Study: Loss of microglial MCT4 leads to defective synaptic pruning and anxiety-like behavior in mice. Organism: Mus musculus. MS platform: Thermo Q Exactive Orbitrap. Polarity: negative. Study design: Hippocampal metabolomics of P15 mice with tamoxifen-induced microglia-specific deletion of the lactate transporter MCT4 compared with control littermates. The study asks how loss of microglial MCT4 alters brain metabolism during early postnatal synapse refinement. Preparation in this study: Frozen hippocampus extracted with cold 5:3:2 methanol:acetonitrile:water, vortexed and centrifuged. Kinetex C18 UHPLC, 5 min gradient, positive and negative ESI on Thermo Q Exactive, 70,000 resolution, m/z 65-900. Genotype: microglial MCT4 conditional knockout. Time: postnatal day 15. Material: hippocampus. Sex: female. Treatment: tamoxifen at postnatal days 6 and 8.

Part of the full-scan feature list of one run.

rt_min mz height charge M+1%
0.67 88.039 2.0e7 - -
0.67 114.055 9.1e5 - -
0.67 157.035 6.1e5 - -
0.67 129.018 2.7e5 - -
0.68 154.061 1.3e6 1 6
0.68 225.099 2.7e5 - -
0.68 277.058 2.3e5 1 5
0.68 163.060 2.3e5 - -
0.68 223.082 2.0e5 - -
0.68 283.113 1.4e5 - -
0.68 209.029 1.3e5 - -
0.68 144.011 1.1e5 - -
0.68 100.021 9.6e4 - -
0.69 71.012 1.1e6 1 4
0.69 151.025 4.4e5 - -
0.69 147.029 3.4e5 1 6
0.69 239.114 9.9e4 - -
0.70 135.030 4.5e6 1 5
0.70 129.018 3.7e6 1 5
0.70 267.073 3.5e6 1 10
0.70 99.007 3.2e6 1 4
0.70 173.008 2.8e6 1 6
0.70 111.007 2.2e6 1 5
0.70 112.987 1.8e6 1 4
0.70 243.062 1.7e6 - -
0.70 142.997 1.6e6 1 5
0.70 226.996 1.6e6 1 6
0.70 71.012 1.5e6 1 3
0.70 180.065 1.5e6 - -
0.70 316.034 1.1e6 1 8
0.70 116.070 8.6e5 - -
0.70 191.019 8.5e5 1 7
0.70 85.028 6.9e5 1 4
0.70 233.030 6.5e5 1 8
0.70 145.013 6.0e5 - -
0.70 148.042 5.9e5 - -
0.70 304.078 5.6e5 1 11
0.70 347.025 5.0e5 - -
0.70 111.018 3.9e5 - -
0.70 121.028 3.6e5 1 7
0.70 242.078 3.5e5 - -
0.70 270.986 3.4e5 1 6
0.70 365.036 3.4e5 1 13
0.70 219.014 2.9e5 1 7
0.70 322.089 2.1e5 - -
0.70 101.023 2.0e5 - -
0.70 383.046 2.0e5 - -
0.70 180.032 1.9e5 - -
0.70 237.025 1.5e5 - -
0.70 288.996 1.2e5 - -
0.70 208.985 1.2e5 - -
0.70 337.088 1.1e5 - -
0.70 303.083 1.1e5 - -
0.70 115.002 1.0e5 - -
0.70 251.040 1.0e5 - -
0.70 441.089 1.0e5 - -
0.71 130.086 1.2e6 1 7
0.71 205.034 2.7e5 - -
0.71 241.011 1.0e5 - -
0.72 96.968 1.8e6 - -
0.73 94.979 8.2e5 - -
0.73 134.893 2.3e5 - -
0.74 202.986 2.1e5 1 5
0.74 174.991 1.9e5 - -
0.74 132.981 1.2e5 - -
0.74 90.970 1.1e5 - -
0.74 160.976 1.1e5 - -
0.74 152.043 1.0e5 - -
0.75 100.984 1.5e5 - -
0.75 162.959 1.4e5 - -
0.75 190.954 1.2e5 - -
0.76 145.097 6.2e5 1 6
0.76 84.989 4.0e5 - -
0.76 166.993 1.6e5 - -
0.76 206.928 1.2e5 - -
0.76 232.965 1.2e5 - -
0.76 234.923 1.1e5 - -
0.77 112.984 1.2e6 - -
0.77 99.005 8.7e5 - -
0.77 181.008 2.7e5 1 4
0.77 113.021 1.8e5 - -
0.77 262.955 1.5e5 - -
0.77 248.939 1.3e5 - -
0.77 128.979 1.1e5 - -
0.78 196.982 1.5e5 - -
0.78 362.948 1.1e5 - -
0.78 141.015 1.6e7 - -
0.78 291.007 2.1e5 - -
0.78 278.986 1.4e5 - -
0.78 360.989 1.1e5 1 11
0.78 227.101 1.0e5 - -
0.78 292.966 9.7e4 - -
0.79 223.019 8.7e5 1 7
0.79 209.004 2.9e5 1 6
0.79 388.984 1.8e5 1 12
0.80 305.023 3.9e5 1 8
0.80 403.000 3.4e5 1 10
0.80 486.961 1.3e5 1 15
0.80 320.997 8.0e5 1 9
0.80 418.974 5.4e5 1 11
0.80 306.981 3.7e5 1 7
0.80 404.958 3.3e5 1 10
0.80 516.950 2.4e5 1 14
0.80 500.977 2.0e5 1 16
0.80 502.935 1.7e5 1 11
0.80 376.963 1.5e5 1 10
0.80 598.954 1.2e5 1 20
0.80 614.928 1.1e5 1 15
0.80 584.938 1.1e5 - -
0.81 141.015 1.6e7 1 4
0.81 127.000 5.1e6 1 3
0.81 336.971 8.2e5 1 9
0.81 238.993 8.1e5 1 6
0.81 434.947 4.8e5 1 11
0.81 322.955 4.0e5 1 8
0.81 224.978 3.1e5 1 6
0.81 420.932 2.9e5 1 11
0.81 532.925 1.8e5 1 14
0.81 518.909 1.2e5 - -
0.81 294.960 1.2e5 - -
0.81 600.912 1.0e5 1 16
0.81 156.990 9.5e6 1 4
0.81 142.974 2.8e6 1 3
0.81 352.945 4.8e5 1 9
0.81 83.024 4.4e5 - -
0.81 254.967 3.3e5 1 7
0.81 338.929 2.1e5 1 7
0.81 450.922 1.7e5 1 13
0.81 240.952 1.2e5 - -
0.81 392.937 1.2e5 1 9
0.81 436.906 1.0e5 1 11
0.81 308.939 9.7e4 - -
0.82 114.979 3.4e5 - -
0.82 158.969 2.2e5 - -
0.84 128.958 6.9e5 1 2
0.84 135.030 3.6e5 1 4
0.84 180.066 9.8e4 - -
0.84 144.953 1.5e5 - -
0.86 94.979 5.7e5 - -
0.86 130.086 4.9e5 1 5
0.86 100.963 2.5e5 - -
0.86 84.989 1.7e5 - -
0.88 116.958 1.2e5 - -
0.88 243.062 1.1e5 1 9
0.89 94.979 6.6e5 - -
0.89 96.968 5.8e5 - -
0.89 83.024 5.2e5 - -
0.95 160.976 2.6e5 - -
0.97 94.979 7.5e5 - -
0.97 267.073 5.6e5 1 10
0.99 116.927 7.4e5 - -
1.02 94.979 6.9e5 - -
1.06 83.023 6.7e5 - -
1.06 164.070 2.7e5 - -
1.09 94.979 8.7e5 - -
1.09 68.013 2.0e5 - -
1.11 83.023 6.7e5 1 3
1.14 160.976 3.2e5 - -
1.14 146.960 2.0e5 - -
1.14 132.981 1.5e5 - -
1.15 194.905 1.3e5 - -
1.15 134.893 1.3e5 - -
1.21 83.023 6.7e5 - -
1.22 94.979 8.7e5 - -
1.22 116.927 8.9e5 - -
1.22 164.070 4.1e5 1 10
1.22 155.000 2.3e5 - -
1.22 98.023 1.1e5 - -
1.22 103.013 1.1e5 - -
1.22 86.023 1.0e5 - -
1.25 115.050 1.1e5 - -
1.32 116.927 8.1e5 - -
1.32 83.023 6.7e5 - -
1.38 94.979 8.3e5 - -
1.44 116.927 7.2e5 - -
1.45 155.000 2.0e5 - -
1.45 132.981 1.4e5 - -
1.45 90.970 1.2e5 - -
1.53 83.024 5.2e5 - -
1.53 146.960 2.1e5 - -
1.56 187.009 1.2e5 - -
1.57 155.000 2.0e5 1 2
1.57 118.965 1.3e5 - -
1.58 160.976 3.7e5 - -
1.58 174.991 2.6e5 - -
1.68 146.960 2.8e5 - -
1.69 134.046 2.9e5 - -
1.71 203.082 1.1e6 1 11
1.71 106.040 2.3e5 - -
1.71 168.988 4.9e5 - -
1.71 115.075 4.1e5 1 5
1.72 212.978 1.9e5 - -
1.73 149.060 1.9e5 1 8
1.73 171.102 1.6e5 1 9
1.75 227.041 1.1e5 - -
1.76 248.080 1.2e6 2 28
1.76 249.077 1.1e5 - -
1.76 112.984 4.1e5 1 2
1.76 117.927 1.7e5 1 9
1.76 255.087 1.0e5 - -
1.79 239.077 1.5e7 1 11
1.79 285.083 4.9e6 1 9
1.79 299.044 1.3e6 - -
1.79 116.927 1.2e6 - -
1.79 161.099 7.6e5 1 6
1.79 426.967 7.6e5 - -
1.79 221.067 7.1e5 1 4
1.79 275.054 5.4e5 - -
1.79 127.000 5.1e5 - -
1.79 300.043 1.7e5 1 8
1.80 242.175 1.6e5 - -
1.81 299.098 5.2e6 1 12
1.81 121.028 4.1e5 1 8
1.81 287.080 3.3e5 - -
1.81 443.141 2.7e5 1 31
1.81 277.051 2.1e5 - -
1.81 377.021 1.3e5 - -
1.81 302.073 1.3e5 1 11
1.81 301.041 1.2e5 - -
1.81 359.065 9.9e4 - -
1.83 217.002 2.7e6 1 6
1.83 202.987 2.0e6 1 5
1.83 235.973 1.9e6 1 4
1.83 234.975 1.9e6 1 5
1.83 207.105 1.2e6 1 8
1.83 188.971 1.1e6 1 4
1.83 174.954 6.4e5 1 2
1.83 177.967 6.3e5 1 4
1.83 221.957 6.0e5 1 4
1.83 220.960 4.3e5 1 5
1.83 342.000 2.6e5 - -
1.83 355.018 2.2e5 - -
1.83 356.016 2.2e5 - -
1.83 341.002 2.0e5 - -
1.83 338.060 2.0e5 1 10
1.83 201.025 1.9e5 1 12
1.83 129.091 1.8e5 1 10
1.83 222.120 1.5e5 - -
1.83 207.942 1.5e5 - -
1.83 163.951 1.3e5 - -
1.83 160.938 1.2e5 - -
1.83 342.997 1.1e5 1 20
1.83 324.044 9.9e4 1 11
1.83 176.969 9.8e4 - -
1.83 357.013 9.7e4 1 27
1.85 165.040 2.0e5 - -
1.85 297.153 9.9e5 1 16
1.86 265.148 1.2e6 1 13
1.87 144.044 1.0e5 - -
1.88 311.168 2.2e6 1 18
1.89 221.121 7.5e6 1 8
1.89 309.174 2.7e5 - -
1.90 237.098 2.2e5 - -
1.90 283.104 1.2e5 1 8
1.90 353.199 1.1e5 - -
1.91 325.184 1.8e6 1 18
1.91 293.177 5.7e5 1 12
1.92 123.901 1.5e5 - -
1.93 339.199 1.3e6 1 21
1.95 143.106 2.8e5 1 9
1.95 365.164 2.1e5 - -
1.95 790.561 1.2e5 1 43
1.95 158.060 1.2e5 - -
1.95 840.576 1.1e5 1 54
1.98 351.203 3.4e5 1 18
2.02 239.059 4.0e5 - -
2.02 223.028 1.2e5 - -
2.04 865.503 1.1e5 1 55
2.07 157.122 3.4e5 1 9
2.09 134.893 1.2e5 - -
2.10 375.293 1.2e6 1 24
2.10 453.271 1.2e5 1 28
2.14 171.138 1.3e5 1 11
2.15 141.019 9.5e4 - -
2.21 131.035 2.4e5 1 6
2.21 90.008 2.1e5 - -
2.21 120.019 1.7e5 1 6
2.21 147.030 1.6e5 1 6
2.21 122.035 1.5e5 - -
2.21 124.014 1.3e5 1 4
2.21 93.008 1.2e5 - -
2.21 108.019 1.2e5 - -
2.21 99.018 1.0e5 - -
2.21 134.035 9.9e4 1 7
2.22 106.039 1.4e6 - -
2.25 106.040 1.9e6 1 5
2.25 83.023 3.0e5 1 4
2.25 107.035 1.8e5 1 4
2.25 92.024 1.8e5 - -
2.25 145.051 1.2e5 1 7
2.25 133.051 1.0e5 - -
2.25 132.055 1.0e5 1 8
2.25 165.040 9.7e4 - -
2.29 205.159 8.6e5 - -
2.31 389.309 7.0e6 1 28
2.31 365.218 5.5e5 1 20
2.31 467.286 3.6e5 1 28
2.31 443.242 1.6e5 1 28
2.31 199.169 4.9e5 1 12
2.31 130.040 1.3e5 1 9
2.31 120.055 9.7e4 - -
2.32 305.197 3.7e5 1 14
2.32 134.893 2.8e5 - -
2.34 141.019 1.3e5 - -
2.38 116.927 7.6e5 - -
2.41 391.305 1.5e5 - -
2.47 327.233 2.7e6 1 24
2.47 116.927 6.8e5 - -
2.47 657.528 9.6e4 1 44
2.51 391.315 1.8e5 - -
2.51 885.549 1.6e5 1 46
2.53 131.035 1.5e5 1 5
2.53 90.008 1.3e5 1 4
2.53 92.024 1.3e5 - -
2.56 303.232 6.3e6 1 22
2.56 633.528 2.3e5 1 45
2.56 339.209 9.6e4 - -
2.57 227.201 1.0e6 1 14
2.62 253.217 7.8e5 1 18
2.63 83.023 2.1e5 - -
2.63 90.008 1.5e5 - -
2.63 92.024 1.3e5 - -
2.66 279.233 1.1e6 1 20
2.66 116.927 8.9e5 - -
2.66 329.248 2.8e5 1 23
2.67 90.008 1.0e5 - -
2.68 241.217 1.2e5 1 14
2.70 134.893 5.8e5 - -
2.70 136.890 1.9e5 - -
2.70 766.540 1.0e5 - -
2.74 305.248 3.6e5 1 20
2.74 241.217 2.4e5 1 16
2.82 305.248 1.4e5 1 19
2.82 331.264 3.0e5 1 24
2.85 106.040 1.3e6 - -
2.85 90.008 1.5e5 - -
2.94 255.232 7.7e6 1 17
2.94 585.528 4.0e5 1 41
2.94 351.220 1.2e5 1 15
2.98 281.248 4.4e6 1 20
2.98 611.543 2.5e5 1 41
3.03 134.893 2.2e5 - -
3.04 307.264 1.1e5 1 24
3.11 106.039 3.0e6 - -
3.16 141.019 1.9e5 - -
3.16 159.030 9.9e4 - -
3.17 131.035 4.4e5 1 7
3.17 147.030 2.0e5 - -
3.17 120.019 1.9e5 1 6
3.17 124.014 1.2e5 1 5
3.18 83.023 5.0e5 - -
3.21 106.039 4.0e6 - -
3.21 65.013 1.2e5 - -
3.23 118.040 1.4e5 - -
3.24 106.039 4.3e6 - -
3.24 130.040 2.5e5 - -
3.24 133.051 2.4e5 - -
3.24 132.055 2.0e5 1 6
3.24 121.050 1.6e5 - -
3.26 116.927 1.4e6 - -
3.27 83.023 6.9e5 - -
3.27 109.039 1.1e5 - -
3.32 92.024 3.6e5 - -
3.32 90.008 3.4e5 - -
3.32 122.035 2.0e5 - -
3.32 108.019 1.9e5 1 3
3.32 93.008 1.7e5 - -
3.32 91.029 1.6e5 - -
3.32 99.018 1.5e5 - -
3.32 117.019 1.2e5 - -
3.32 104.024 1.0e5 - -
3.32 118.003 1.0e5 - -
3.41 106.039 3.2e6 - -
3.42 365.264 7.2e5 1 20
3.43 145.051 3.2e5 - -
3.43 120.055 2.1e5 - -
3.43 157.051 1.6e5 - -
3.43 147.066 1.1e5 1 6
3.44 122.035 1.8e5 - -
3.44 134.035 1.3e5 - -
3.44 116.024 1.3e5 - -
3.48 283.264 4.0e6 1 19
3.48 613.559 1.8e5 1 44
3.51 265.148 1.2e5 1 13
3.51 311.168 9.6e4 - -
3.52 309.280 1.1e5 1 20
3.61 106.039 4.5e6 1 6
3.61 107.035 5.2e5 - -
3.61 122.035 1.7e5 - -
3.61 509.361 2.7e5 1 35
3.63 141.019 1.3e5 - -
3.69 116.927 2.2e6 - -
3.69 117.927 3.0e5 - -
3.74 116.927 1.1e7 1 0
3.74 221.121 6.8e5 1 8
3.74 533.406 5.8e5 1 36
3.74 114.933 4.2e5 - -
3.74 135.944 3.9e5 - -
3.74 283.264 1.7e5 1 19
3.74 255.233 1.7e5 1 16
